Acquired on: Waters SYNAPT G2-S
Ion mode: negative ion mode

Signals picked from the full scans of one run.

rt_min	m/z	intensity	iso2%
0.37	146.938	4.7e2	-
0.37	248.908	2.8e2	-
0.76	143.035	2.4e3	-
0.76	119.035	1.7e3	-
0.76	124.007	1.7e3	-
0.76	451.106	8.8e2	-
0.76	146.045	6.8e2	-
0.85	163.061	2.4e3	-
0.85	224.971	2.3e3	-
0.85	110.024	2.0e3	-
0.85	141.019	1.8e3	-
0.85	224.996	1.5e3	-
0.85	115.003	1.2e3	-
0.85	130.051	1.2e3	-
0.85	127.051	1.2e3	-
0.85	289.067	1.1e3	-
0.85	277.054	7.4e2	-
0.91	194.960	2.2e3	-
0.91	202.072	1.8e3	-
0.91	153.030	1.6e3	-
0.99	468.872	1.7e3	-
0.99	180.912	3.7e2	-
1.04	151.026	2.5e3	-
1.04	452.899	2.4e3	-
1.04	167.035	2.4e3	-
1.04	421.000	2.1e3	-
1.04	354.931	1.6e3	-
1.04	213.001	1.5e3	-
1.04	199.941	1.1e3	-
1.04	292.957	1.0e3	-
1.04	152.895	7.3e2	-
1.04	228.940	7.3e2	-
1.04	155.951	3.9e2	-
1.10	188.056	2.4e3	-
1.10	248.968	1.5e3	-
1.10	160.061	1.2e3	-
1.10	485.085	7.9e2	-
1.10	270.950	6.7e2	-
1.10	245.092	5.2e2	-
1.10	369.041	2.7e2	-
1.18	440.010	2.1e3	-
1.18	159.066	1.9e3	-
1.18	339.090	1.8e3	-
1.18	291.017	1.8e3	-
1.18	359.097	1.3e3	-
1.18	327.084	6.8e2	-
1.18	289.084	6.6e2	-
1.18	284.087	6.6e2	-
1.18	324.929	5.6e2	-
1.24	285.071	2.3e3	-
1.24	343.066	2.2e3	-
1.24	257.078	2.2e3	-
1.24	245.114	2.1e3	-
1.24	157.014	1.7e3	-
1.24	206.987	1.1e3	-
1.24	227.104	5.6e2	-
1.24	231.033	5.1e2	-
1.24	290.087	3.8e2	-
1.32	211.047	1.6e3	-
1.32	267.096	1.5e3	-
1.32	123.009	1.2e3	-
1.32	323.037	8.4e2	-
1.38	198.040	2.3e3	-
1.38	392.058	1.8e3	-
1.38	229.119	1.8e3	-
1.38	463.017	6.4e2	-
1.46	267.072	2.2e3	-
1.46	249.061	1.6e3	-
1.46	503.068	8.6e2	-
1.46	215.053	7.4e2	-
1.46	351.081	7.0e2	-
1.46	384.033	6.3e2	-
1.46	186.929	5.3e2	-
1.46	146.025	5.2e2	-
1.46	232.996	4.1e2	-
1.51	108.045	2.5e3	-
1.51	163.061	2.0e3	-
1.51	103.040	1.8e3	-
1.51	229.070	1.7e3	-
1.51	135.031	1.7e3	-
1.51	210.038	9.7e2	-
1.51	262.000	6.4e2	-
1.51	160.998	5.0e2	-
1.51	263.103	4.6e2	-
1.51	122.061	4.6e2	-
1.51	259.129	3.7e2	-
1.51	377.959	3.3e2	-
1.57	143.035	2.0e3	-
1.57	317.050	1.7e3	-
1.57	174.956	5.7e2	-
1.57	423.077	3.2e2	-
1.65	302.050	1.0e3	-
1.65	187.108	1.0e3	-
1.65	122.023	8.9e2	-
1.65	147.046	6.8e2	-
1.65	290.032	6.5e2	-
1.65	145.931	4.2e2	-
1.71	141.019	2.3e3	-
1.71	307.047	1.3e3	-
1.79	154.049	2.2e3	-
1.79	202.072	1.7e3	-
1.79	435.139	1.1e3	-
1.85	333.081	2.2e3	-
1.85	241.976	2.1e3	-
1.85	379.065	2.1e3	-
1.85	164.035	2.0e3	-
1.85	187.061	2.0e3	-
1.85	173.009	1.7e3	-
1.85	445.097	1.6e3	-
1.85	331.068	1.5e3	-
1.85	377.108	1.5e3	-
1.85	431.119	1.5e3	-
1.85	213.088	1.4e3	-
1.85	171.066	1.0e3	-
1.85	115.040	1.0e3	-
1.85	185.045	9.7e2	-
1.85	349.022	7.3e2	-
1.85	273.060	6.8e2	-
1.93	259.011	2.3e3	-
1.93	264.090	1.9e3	-
1.93	405.103	1.2e3	-
1.93	447.112	9.9e2	-
1.99	401.108	2.5e3	-
1.99	433.044	2.2e3	-
1.99	391.123	2.0e3	-
1.99	415.087	1.9e3	-
1.99	403.123	1.6e3	-
1.99	366.082	1.5e3	-
1.99	235.009	1.5e3	-
1.99	443.119	1.5e3	-
1.99	231.088	1.4e3	-
1.99	241.072	1.2e3	-
1.99	195.030	1.1e3	-
2.05	419.191	2.3e3	-
2.05	431.155	2.1e3	-
2.05	387.092	2.0e3	-
2.05	417.139	1.9e3	-
2.05	373.077	1.8e3	-
2.05	385.076	1.4e3	-
2.13	387.129	2.1e3	-
2.19	447.186	1.5e3	-
2.19	349.059	1.1e3	-
2.19	221.045	8.3e2	-
2.27	261.134	2.5e3	-
2.27	331.139	2.4e3	-
2.27	225.076	2.3e3	-
2.27	391.160	2.1e3	-
2.27	381.081	2.1e3	-
2.27	287.149	1.9e3	-
2.27	301.130	1.9e3	-
2.27	315.017	1.8e3	-
2.27	397.077	1.7e3	-
2.27	389.143	1.6e3	-
2.27	428.124	1.4e3	-
2.27	305.124	1.3e3	-
2.27	437.108	1.3e3	-
2.27	319.049	1.2e3	-
2.27	185.082	1.1e3	-
2.33	325.038	2.1e3	-
2.41	341.033	2.4e3	-
2.41	409.113	2.3e3	-
2.41	419.155	2.1e3	-
2.41	423.127	1.2e3	-
2.41	457.134	9.6e2	-
2.41	433.170	8.3e2	-
2.47	219.065	2.5e3	-
2.47	299.022	2.1e3	-
2.47	209.082	2.0e3	-
2.47	481.135	7.1e2	-
2.53	281.101	1.8e3	-
2.53	320.116	1.7e3	-
2.53	331.011	1.5e3	-
2.53	169.087	1.2e3	-
2.61	239.092	2.4e3	-
2.61	445.170	1.5e3	-
2.67	225.112	2.5e3	-
2.67	229.017	2.1e3	-
2.67	157.014	1.6e3	-
2.75	308.116	2.4e3	-
3.01	477.102	1.6e3	-
3.01	301.071	1.3e3	-
3.01	384.074	1.2e3	-
3.01	421.113	1.2e3	-
3.01	547.146	1.1e3	-
3.01	381.080	8.3e2	-
3.01	465.137	7.2e2	-
3.09	221.080	1.6e3	-
3.09	315.055	1.2e3	-
3.09	315.181	1.2e3	-
3.09	427.159	1.0e3	-
3.09	273.134	9.8e2	-
3.09	327.017	9.0e2	-
3.09	197.118	6.8e2	-
3.09	457.167	6.3e2	-
3.09	444.195	5.1e2	-
3.15	469.168	2.5e3	-
3.15	135.045	2.3e3	-
3.15	425.142	2.2e3	-
3.15	455.155	2.1e3	-
3.15	409.113	2.1e3	-
